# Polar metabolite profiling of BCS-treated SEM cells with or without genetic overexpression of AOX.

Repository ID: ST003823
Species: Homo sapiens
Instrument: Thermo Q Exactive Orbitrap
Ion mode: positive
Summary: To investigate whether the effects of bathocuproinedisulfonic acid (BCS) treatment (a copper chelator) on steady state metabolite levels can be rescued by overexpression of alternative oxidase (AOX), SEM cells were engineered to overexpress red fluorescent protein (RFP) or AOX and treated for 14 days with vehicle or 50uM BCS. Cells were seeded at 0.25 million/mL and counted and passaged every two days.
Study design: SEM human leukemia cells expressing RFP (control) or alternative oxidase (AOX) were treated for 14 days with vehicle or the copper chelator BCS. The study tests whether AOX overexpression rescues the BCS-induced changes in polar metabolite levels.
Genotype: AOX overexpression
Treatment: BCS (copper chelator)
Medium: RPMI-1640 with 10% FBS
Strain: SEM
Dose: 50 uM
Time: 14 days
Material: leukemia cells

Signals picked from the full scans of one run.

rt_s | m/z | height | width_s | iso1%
1110 | 184.919 | 1.6e6 | 15 | -
1111 | 144.927 | 1.4e7 | 11 | 1
1113 | 266.865 | 1.5e6 | 12 | 2
1113 | 176.875 | 8.6e5 | 5 | -
1113 | 306.857 | 8.1e5 | 11 | -
1117 | 160.901 | 9.7e6 | 17 | 1
1117 | 94.929 | 2.2e6 | 8 | -
1117 | 78.955 | 1.9e6 | 17 | -
1117 | 200.893 | 1.1e6 | 12 | -
1117 | 282.838 | 9.7e5 | 15 | 2
1117 | 149.023 | 6.9e5 | 219 | -
1122 | 94.929 | 2.9e6 | 14 | -
1122 | 298.812 | 8.1e5 | 22 | 3
1124 | 176.875 | 6.5e6 | 16 | 1
1130 | 128.953 | 6.6e6 | 6 | -
1130 | 250.891 | 8.5e5 | 8 | -
1130 | 290.883 | 7.5e5 | 16 | -
1142 | 128.953 | 2.9e6 | 6 | -
1156 | 118.086 | 1.4e6 | 66 | -
1158 | 128.953 | 3.9e6 | 9 | -
1158 | 234.917 | 9.0e5 | 9 | -
1158 | 274.910 | 7.0e5 | 9 | -
1158 | 168.946 | 6.4e5 | 6 | -
1161 | 144.927 | 1.1e6 | 11 | -
1180 | 212.095 | 1.2e6 | 98 | 8
1186 | 128.953 | 2.0e6 | 19 | -
1192 | 171.149 | 7.4e5 | 30 | -
1194 | 128.953 | 8.9e5 | 9 | -
